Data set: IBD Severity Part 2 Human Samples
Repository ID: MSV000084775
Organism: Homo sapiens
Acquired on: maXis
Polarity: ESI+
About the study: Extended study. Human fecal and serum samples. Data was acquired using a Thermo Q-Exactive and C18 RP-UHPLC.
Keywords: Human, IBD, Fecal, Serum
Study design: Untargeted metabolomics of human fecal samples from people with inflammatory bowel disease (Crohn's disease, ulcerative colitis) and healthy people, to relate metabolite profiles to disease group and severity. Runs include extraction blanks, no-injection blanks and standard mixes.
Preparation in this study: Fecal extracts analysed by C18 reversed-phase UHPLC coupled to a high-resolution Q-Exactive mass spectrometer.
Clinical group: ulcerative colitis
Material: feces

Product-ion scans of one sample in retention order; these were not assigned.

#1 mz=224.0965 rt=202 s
strong (>30%): 108.045 136.039 80.050
medium (5-30%): 206.083 92.051 109.048 110.060 109.029 178.088
weak (<5%): 137.043

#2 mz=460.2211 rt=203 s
strong (>30%): 299.104 317.114 401.159
medium (5-30%): 300.105 318.113 126.090 281.091 402.163 301.103 246.085 384.158 137.060 383.158
weak (<5%): 224.091 311.046 239.083 287.066

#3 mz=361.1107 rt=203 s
strong (>30%): 162.055 180.065
medium (5-30%): 134.061 163.058 106.066 135.029 153.045
weak (<5%): 206.082 164.062 135.068 236.055

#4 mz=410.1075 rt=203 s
strong (>30%): 374.077 392.088
medium (5-30%): 375.080 320.067 393.091 346.083 330.087 318.087
weak (<5%): 329.056 301.061 290.094 273.066 338.077 302.093 239.045 357.050 178.050 240.053 376.083 347.082 321.070 292.072

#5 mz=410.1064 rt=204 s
strong (>30%): 374.078 392.088
medium (5-30%): 375.080 320.067 346.084 393.091 330.087 318.088 292.073 329.056 290.092 178.050 301.062 321.071
weak (<5%): 302.092 273.068 239.046 240.053 331.076 376.082 160.040 274.098 347.080 262.096 338.080

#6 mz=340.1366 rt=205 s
strong (>30%): 160.076 322.118
medium (5-30%): 136.040 323.122 161.078 130.065 290.070 173.071 145.052 108.045 262.076
weak (<5%): 308.078 137.042 172.066 254.066 182.067 185.072 207.068 234.082 323.094 294.125

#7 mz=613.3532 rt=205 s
strong (>30%): 468.138 450.130 451.130 469.134
medium (5-30%): 428.838 420.516

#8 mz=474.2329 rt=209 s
strong (>30%): 299.103 317.113
medium (5-30%): 300.103 318.116 281.092 138.090
weak (<5%): 319.115 271.113 301.114

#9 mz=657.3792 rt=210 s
strong (>30%): 657.372
weak (<5%): 385.871

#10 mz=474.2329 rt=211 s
strong (>30%): 299.104 317.113
medium (5-30%): 300.107 281.095 318.119 180.102 332.219
weak (<5%): 126.090 391.748 282.097 272.287

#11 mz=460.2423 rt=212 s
strong (>30%): 221.081
medium (5-30%): 137.059 222.084 177.055
weak (<5%): 145.028

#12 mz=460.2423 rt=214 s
strong (>30%): 221.081
medium (5-30%): 137.060 177.055 222.084
weak (<5%): 206.057 145.026

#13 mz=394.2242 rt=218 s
strong (>30%): 180.102
medium (5-30%): 124.076 181.105 303.169 138.093
weak (<5%): 179.093 246.111

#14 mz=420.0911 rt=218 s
strong (>30%): 384.062
medium (5-30%): 402.068 385.061 403.084 340.079 356.064 107.047 124.017 358.854 344.131 120.079 328.075
weak (<5%): 211.075 206.018

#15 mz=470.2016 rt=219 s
strong (>30%): 420.155 402.144 438.165
medium (5-30%): 355.260 421.155 439.167 377.148 376.163 360.142 332.139 213.164 337.257 359.129 347.122 392.158 403.137 133.103 147.080 349.150 248.097 227.140 348.129 374.150 333.145 123.079 356.262 227.174 215.175 121.104 361.137 247.171 317.136 351.426 402.095 241.161

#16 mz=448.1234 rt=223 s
strong (>30%): 412.093 430.104
medium (5-30%): 413.098 431.108 384.102 448.121 414.098
weak (<5%): 385.103

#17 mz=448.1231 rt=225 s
strong (>30%): 412.093 430.104
medium (5-30%): 431.107 413.097 384.100 356.103 368.103
weak (<5%): 385.100 414.107 386.113 339.930 330.083

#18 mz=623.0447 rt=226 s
strong (>30%): 540.007 558.016 477.989
medium (5-30%): 393.968 475.995 541.011 455.989 413.977 415.969 331.951 373.966 478.988 559.025 289.944
weak (<5%): 290.925 291.940 351.958 349.963 269.938 457.980

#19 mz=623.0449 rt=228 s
strong (>30%): 540.007 477.990
medium (5-30%): 558.017 475.995 393.970 455.990 413.977 541.011 415.975 331.955 457.986 351.963 290.926 289.946 559.022
weak (<5%): 353.953 269.940 373.965 602.024 395.966

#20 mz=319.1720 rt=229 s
strong (>30%): 148.076 166.086 134.059 194.081
medium (5-30%): 106.066 176.071 149.079 135.068 124.075 93.069 120.081
weak (<5%): 121.089 79.054 107.069 137.068 132.081

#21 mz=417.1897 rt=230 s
strong (>30%): 107.049 188.071 130.067
medium (5-30%): 294.112 146.060 234.091 108.054 189.074 384.065 144.079
weak (<5%): 248.105 131.070 295.114 200.070

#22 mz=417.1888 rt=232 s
strong (>30%): 107.049 188.071 130.065
medium (5-30%): 384.066 234.092 383.110 294.112 108.053 189.075 401.109 146.061 144.082 295.115 342.156
weak (<5%): 158.927

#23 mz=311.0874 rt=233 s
strong (>30%): 156.077 108.045 92.049
medium (5-30%): 156.011 154.061 141.054 173.058 155.068 218.023 93.054 80.049 245.104 109.047 127.050 157.080
weak (<5%): 65.039 230.080 125.057 110.035

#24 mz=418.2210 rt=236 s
strong (>30%): 294.137
medium (5-30%): 295.139 235.122 120.080 249.139 107.073
weak (<5%): 221.105 250.144 279.109

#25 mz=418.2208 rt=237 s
strong (>30%): 294.137
medium (5-30%): 295.141 235.124 120.080 107.072 296.150
weak (<5%): 249.135 107.049 293.138 180.100 234.114 121.087 251.119

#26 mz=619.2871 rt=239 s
strong (>30%): 540.005 477.992
medium (5-30%): 558.014 393.971 475.994 415.975 455.989 311.141 339.133 331.958 452.223 313.157 541.006 603.276 413.979 289.942 351.963 337.122 338.124 462.201 478.199 340.137 457.984 453.225
weak (<5%): 480.207 394.981 463.206 479.199 287.144 460.188 287.956 291.945 416.956 125.990 164.068 290.923

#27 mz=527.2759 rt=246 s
strong (>30%): 273.122 130.065
medium (5-30%): 131.067 400.218 274.129 275.139 255.111 261.124 398.218 233.167
weak (<5%): 138.090 345.081 175.115 90.976 364.868 243.040 91.058 357.216

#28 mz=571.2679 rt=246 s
strong (>30%): 317.114
medium (5-30%): 299.104 130.067 318.119 138.089
weak (<5%): 433.106 463.855 305.112 147.119

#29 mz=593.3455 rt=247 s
strong (>30%): 344.173 343.166
medium (5-30%): 345.177 468.249 469.256 591.317
weak (<5%): 470.263 466.232

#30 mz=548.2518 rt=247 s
strong (>30%): 530.226 424.161 531.229 456.155 423.156 425.168 405.145
medium (5-30%): 180.100 532.233 406.150 438.143 487.202 304.983 528.209 395.140 184.063

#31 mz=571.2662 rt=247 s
strong (>30%): 317.115 130.064
medium (5-30%): 318.118 299.103 319.121 305.117
weak (<5%): 131.068 99.986 113.060 445.194 303.166 569.310

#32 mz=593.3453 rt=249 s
strong (>30%): 343.166 344.173 470.264 345.179
medium (5-30%): 468.249 591.317 469.255 471.268 346.182
weak (<5%): 466.233 467.238

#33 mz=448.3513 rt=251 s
strong (>30%): 430.331 431.335
medium (5-30%): 128.071 161.133
weak (<5%): 432.336 255.210 100.076 273.222

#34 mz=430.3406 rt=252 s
strong (>30%): 128.071
medium (5-30%): 161.133 133.100 100.076 255.214 273.223 140.106 129.077 275.172 372.296 275.042 110.062 166.085 201.163 192.100 309.192

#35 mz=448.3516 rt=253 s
strong (>30%): 430.332 431.334
medium (5-30%): 128.071 161.134
weak (<5%): 432.336 255.212 156.102 273.220 100.077

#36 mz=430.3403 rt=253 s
strong (>30%): 128.069 161.134 255.213
medium (5-30%): 296.977 149.135 121.102 159.120 180.101 384.059 256.212 100.075 409.863 185.132

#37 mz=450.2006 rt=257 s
strong (>30%): 430.332 286.107 431.337 133.064 268.097
medium (5-30%): 107.049 327.135 273.222 161.133 255.207 287.117 100.076 269.102 121.101 432.329 110.072
weak (<5%): 412.319 171.118 274.220 121.065 159.114 268.032 134.067 149.061

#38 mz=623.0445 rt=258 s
strong (>30%): 540.006 477.990 558.018
medium (5-30%): 393.971 455.986 475.992 415.973 541.006 413.980 351.960 457.981 331.955 478.997 411.975 602.022 391.976 290.920
weak (<5%): 311.946 353.956 559.020

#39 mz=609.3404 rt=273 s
strong (>30%): 180.102 303.172 304.177
medium (5-30%): 124.075 181.107 484.247 287.139 182.084 164.075 487.142

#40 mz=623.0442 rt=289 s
strong (>30%): 540.006 477.989
medium (5-30%): 558.016 475.992 455.985 393.969 415.975 331.954 413.979 457.985 353.959 351.963
weak (<5%): 541.010 289.947 391.973
